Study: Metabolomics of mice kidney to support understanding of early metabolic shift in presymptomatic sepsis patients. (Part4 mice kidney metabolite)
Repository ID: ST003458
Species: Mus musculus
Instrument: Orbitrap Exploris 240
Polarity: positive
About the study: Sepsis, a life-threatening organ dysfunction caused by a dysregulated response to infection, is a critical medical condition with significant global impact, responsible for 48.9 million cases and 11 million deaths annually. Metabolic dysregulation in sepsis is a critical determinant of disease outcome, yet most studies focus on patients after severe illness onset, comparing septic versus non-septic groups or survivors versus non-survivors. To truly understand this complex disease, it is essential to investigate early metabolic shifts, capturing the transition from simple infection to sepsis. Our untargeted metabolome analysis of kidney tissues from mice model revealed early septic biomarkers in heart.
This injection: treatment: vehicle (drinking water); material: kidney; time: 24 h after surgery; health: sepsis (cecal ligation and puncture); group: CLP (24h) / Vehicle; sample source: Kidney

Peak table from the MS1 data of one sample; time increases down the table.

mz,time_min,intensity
581.098,6.73,9.8e5
724.005,6.73,9.7e5
718.934,6.73,8.2e5
684.401,6.73,7.9e5
580.848,6.73,7.3e5
784.220,6.73,6.5e5
723.403,6.73,6.3e5
904.506,6.73,6.1e5
394.197,6.73,5.8e5
702.714,6.73,5.1e5
724.205,6.73,4.9e5
833.464,6.73,4.7e5
417.234,6.73,4.5e5
577.845,6.73,4.0e5
551.320,6.73,3.5e5
904.004,6.73,3.3e5
578.338,6.73,3.3e5
679.757,6.74,2.1e6
309.181,6.74,1.9e6
731.441,6.74,1.9e6
261.145,6.74,1.8e6
730.064,6.74,1.4e6
548.833,6.74,1.3e6
549.083,6.74,1.3e6
510.069,6.74,1.2e6
730.733,6.74,9.2e5
713.426,6.74,8.7e5
774.127,6.74,8.0e5
357.215,6.74,7.3e5
565.018,6.74,6.4e5
399.260,6.74,5.4e5
429.760,6.74,4.6e5
799.429,6.74,4.0e5
422.916,6.74,3.7e5
513.573,6.74,3.6e5
380.218,6.75,2.2e6
701.898,6.75,1.2e6
621.324,6.75,1.2e6
402.200,6.75,1.1e6
643.306,6.75,9.4e5
622.054,6.75,9.0e5
533.309,6.75,7.9e5
499.804,6.75,7.4e5
593.667,6.75,6.7e5
285.124,6.75,6.5e5
416.230,6.75,6.4e5
405.215,6.75,5.9e5
514.793,6.75,5.4e5
358.174,6.75,5.3e5
302.149,6.75,5.0e5
722.096,6.75,4.4e5
206.154,6.75,3.6e5
557.333,6.77,1.4e6
578.852,6.77,1.2e6
688.755,6.77,1.1e6
190.086,6.77,1.0e6
180.102,6.77,9.3e5
273.121,6.77,7.2e5
680.324,6.77,7.0e5
634.353,6.77,6.3e5
597.838,6.77,6.1e5
166.086,6.77,3.8e5
577.343,6.77,3.3e5
281.150,6.78,2.2e6
472.783,6.78,2.1e6
516.267,6.78,1.8e6
538.249,6.78,1.7e6
564.360,6.78,1.7e6
799.761,6.78,1.3e6
384.190,6.78,9.4e5
614.353,6.78,6.4e5
604.846,6.78,6.1e5
275.113,6.78,6.1e5
670.734,6.78,6.1e5
504.319,6.78,5.9e5
615.349,6.78,5.6e5
561.307,6.78,5.4e5
554.306,6.78,5.2e5
689.365,6.78,4.9e5
676.753,6.78,3.7e5
625.367,6.78,3.4e5
437.240,6.79,1.9e6
694.914,6.79,1.5e6
694.664,6.79,1.3e6
626.285,6.79,1.0e6
421.245,6.79,9.7e5
459.222,6.79,9.2e5
796.435,6.79,6.9e5
702.750,6.79,6.5e5
500.356,6.79,6.1e5
492.293,6.79,5.1e5
615.384,6.79,4.9e5
746.394,6.79,4.8e5
796.769,6.79,4.6e5
193.143,6.79,4.6e5
530.834,6.79,4.6e5
472.349,6.79,4.3e5
443.227,6.79,4.0e5
694.391,6.79,3.8e5
586.321,6.79,3.7e5
624.338,6.79,3.5e5
524.014,6.79,3.3e5
683.928,6.80,1.4e6
316.187,6.80,1.3e6
456.287,6.80,1.1e6
661.699,6.80,8.3e5
714.734,6.80,6.5e5
801.660,6.80,5.8e5
763.114,6.80,5.5e5
618.009,6.80,4.8e5
744.410,6.80,4.7e5
494.261,6.80,4.4e5
632.361,6.80,3.6e5
199.144,6.81,1.3e6
316.212,6.81,1.2e6
613.373,6.81,1.1e6
394.234,6.81,8.9e5
306.145,6.81,7.7e5
203.139,6.81,5.8e5
299.140,6.81,3.3e5
559.985,6.82,2.0e6
534.288,6.82,1.1e6
501.304,6.82,1.1e6
340.163,6.82,7.8e5
800.929,6.82,7.7e5
839.474,6.82,6.4e5
763.232,6.82,5.9e5
483.756,6.82,5.6e5
783.756,6.82,4.7e5
541.338,6.82,3.4e5
773.429,6.82,3.3e5
423.230,6.83,1.1e6
249.127,6.83,9.9e5
608.383,6.83,9.5e5
573.815,6.83,7.8e5
695.888,6.83,5.7e5
741.945,6.83,4.7e5
818.423,6.83,4.5e5
433.248,6.84,2.4e6
870.242,6.84,2.3e6
697.197,6.84,2.2e6
653.768,6.84,1.9e6
210.110,6.84,1.7e6
474.283,6.84,1.7e6
316.223,6.84,1.6e6
594.319,6.84,1.5e6
441.250,6.84,1.5e6
604.010,6.84,1.4e6
653.969,6.84,1.4e6
580.497,6.84,1.4e6
594.356,6.84,1.4e6
580.999,6.84,1.3e6
714.902,6.84,1.3e6
653.566,6.84,1.2e6
816.956,6.84,1.1e6
498.832,6.84,1.1e6
719.398,6.84,1.0e6
701.456,6.84,1.0e6
817.209,6.84,1.0e6
478.236,6.84,9.2e5
338.205,6.84,9.1e5
466.292,6.84,8.6e5
654.170,6.84,8.6e5
719.147,6.84,8.4e5
455.230,6.84,7.6e5
535.838,6.84,6.8e5
545.331,6.84,6.6e5
718.897,6.84,6.5e5
811.417,6.84,5.7e5
594.387,6.84,5.7e5
188.128,6.84,5.6e5
654.372,6.84,5.4e5
670.063,6.84,5.3e5
317.126,6.84,4.2e5
652.349,6.84,3.9e5
958.532,6.84,3.8e5
633.560,6.84,3.8e5
153.091,6.84,3.3e5
832.712,6.85,1.5e6
290.150,6.85,1.2e6
832.963,6.85,1.2e6
430.266,6.85,1.1e6
409.242,6.85,1.0e6
302.207,6.85,9.2e5
764.399,6.85,8.4e5
833.213,6.85,7.3e5
832.461,6.85,6.8e5
579.316,6.85,6.4e5
725.388,6.85,5.3e5
659.355,6.85,5.0e5
555.326,6.85,3.5e5
417.271,6.86,9.4e5
452.248,6.86,8.0e5
155.107,6.86,8.0e5
849.946,6.86,6.7e5
734.071,6.86,6.6e5
668.364,6.86,4.8e5
596.355,6.86,4.8e5
737.838,6.86,4.7e5
874.220,6.86,4.7e5
